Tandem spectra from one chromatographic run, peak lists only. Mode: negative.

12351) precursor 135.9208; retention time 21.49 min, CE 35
|Peak m/z|rel. int.|
|:-:|:-:|
|52.073|14|
|61.988|100|
|95.009|14|

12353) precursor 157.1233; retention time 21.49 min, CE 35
|Peak m/z|rel. int.|
|:-:|:-:|
|59.014|100|

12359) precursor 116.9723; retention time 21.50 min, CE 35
|Peak m/z|rel. int.|
|:-:|:-:|
|59.013|100|
|59.901|42|
|89.993|47|
|99.925|82|

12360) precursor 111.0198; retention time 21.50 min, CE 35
|Peak m/z|rel. int.|
|:-:|:-:|
|52.953|100|
|89.020|96|
|90.899|99|
|92.117|98|

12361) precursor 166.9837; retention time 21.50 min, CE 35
|Peak m/z|rel. int.|
|:-:|:-:|
|79.087|61|
|85.989|77|
|92.928|92|
|128.083|62|
|138.952|100|
|148.973|95|
|149.988|76|
|150.000|91|
|166.983|95|

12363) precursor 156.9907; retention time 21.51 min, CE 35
|Peak m/z|rel. int.|
|:-:|:-:|
|59.014|100|

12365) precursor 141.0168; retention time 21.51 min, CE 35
|Peak m/z|rel. int.|
|:-:|:-:|
|59.014|100|

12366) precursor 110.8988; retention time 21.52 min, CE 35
|Peak m/z|rel. int.|
|:-:|:-:|
|66.820|100|

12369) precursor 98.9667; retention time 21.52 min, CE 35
|Peak m/z|rel. int.|
|:-:|:-:|
|58.078|27|
|60.993|100|
|70.723|26|
|87.010|29|

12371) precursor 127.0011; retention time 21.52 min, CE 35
|Peak m/z|rel. int.|
|:-:|:-:|
|53.030|11|
|59.013|100|
|109.897|11|
|109.914|12|

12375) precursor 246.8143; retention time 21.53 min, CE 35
|Peak m/z|rel. int.|
|:-:|:-:|
|103.943|21|
|108.901|82|
|110.898|46|
|121.960|20|
|147.081|26|
|175.076|100|
|176.084|38|

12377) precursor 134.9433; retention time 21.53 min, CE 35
|Peak m/z|rel. int.|
|:-:|:-:|
|53.524|54|
|53.866|51|
|54.575|57|
|59.013|99|
|68.229|52|
|90.610|56|
|99.925|100|
|114.414|54|
|119.824|52|

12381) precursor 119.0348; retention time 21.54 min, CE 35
|Peak m/z|rel. int.|
|:-:|:-:|
|59.014|100|

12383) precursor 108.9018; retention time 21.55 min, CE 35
|Peak m/z|rel. int.|
|:-:|:-:|
|55.151|84|
|55.935|83|
|61.224|100|
|62.461|90|
|69.421|84|

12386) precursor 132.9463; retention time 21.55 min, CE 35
|Peak m/z|rel. int.|
|:-:|:-:|
|59.013|100|
|66.128|26|
|76.374|25|
|91.210|20|
|123.837|24|

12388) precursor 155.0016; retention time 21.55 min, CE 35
|Peak m/z|rel. int.|
|:-:|:-:|
|59.014|100|
|76.970|2|

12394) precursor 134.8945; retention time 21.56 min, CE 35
|Peak m/z|rel. int.|
|:-:|:-:|
|59.013|82|
|82.030|27|
|86.910|30|
|99.925|74|
|107.050|47|
|134.894|100|

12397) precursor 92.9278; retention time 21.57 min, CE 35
|Peak m/z|rel. int.|
|:-:|:-:|
|64.006|44|
|65.014|100|
|68.597|34|
|74.835|40|
|88.683|39|

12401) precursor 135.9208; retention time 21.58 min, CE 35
|Peak m/z|rel. int.|
|:-:|:-:|
|55.567|14|
|57.630|12|
|58.554|14|
|58.959|15|
|61.770|14|
|61.988|100|
|124.306|13|

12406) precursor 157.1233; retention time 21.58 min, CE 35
|Peak m/z|rel. int.|
|:-:|:-:|
|59.014|100|

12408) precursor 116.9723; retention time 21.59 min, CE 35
|Peak m/z|rel. int.|
|:-:|:-:|
|59.013|100|
|82.075|38|
|99.925|74|

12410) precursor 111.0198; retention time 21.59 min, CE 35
|Peak m/z|rel. int.|
|:-:|:-:|
|60.011|55|
|66.959|61|
|72.080|58|
|111.019|100|

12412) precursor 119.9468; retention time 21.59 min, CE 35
|Peak m/z|rel. int.|
|:-:|:-:|
|59.014|100|
|60.017|7|

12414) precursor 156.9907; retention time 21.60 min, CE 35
|Peak m/z|rel. int.|
|:-:|:-:|
|59.014|100|

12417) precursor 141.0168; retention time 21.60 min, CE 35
|Peak m/z|rel. int.|
|:-:|:-:|
|59.014|100|

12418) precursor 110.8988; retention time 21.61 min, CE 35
|Peak m/z|rel. int.|
|:-:|:-:|
|72.681|100|

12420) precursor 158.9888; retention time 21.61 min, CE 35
|Peak m/z|rel. int.|
|:-:|:-:|
|59.014|100|
|60.017|3|
|60.993|3|
|61.018|4|

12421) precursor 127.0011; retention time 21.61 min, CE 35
|Peak m/z|rel. int.|
|:-:|:-:|
|58.750|13|
|58.814|12|
|59.014|100|
|62.739|13|
|63.553|12|
|67.872|13|
|69.662|13|
|80.072|14|

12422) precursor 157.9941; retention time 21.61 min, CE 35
|Peak m/z|rel. int.|
|:-:|:-:|
|59.014|100|
|60.017|28|

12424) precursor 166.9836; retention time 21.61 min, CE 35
|Peak m/z|rel. int.|
|:-:|:-:|
|72.019|69|
|80.036|61|
|92.928|61|
|148.973|100|
|166.983|87|

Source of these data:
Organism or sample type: Vibrio cholerae
Mass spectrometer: Thermo Fusion Orbitrap
Material: bacterial cells
Strain: N16961 background
Method: hilic neg
Sample: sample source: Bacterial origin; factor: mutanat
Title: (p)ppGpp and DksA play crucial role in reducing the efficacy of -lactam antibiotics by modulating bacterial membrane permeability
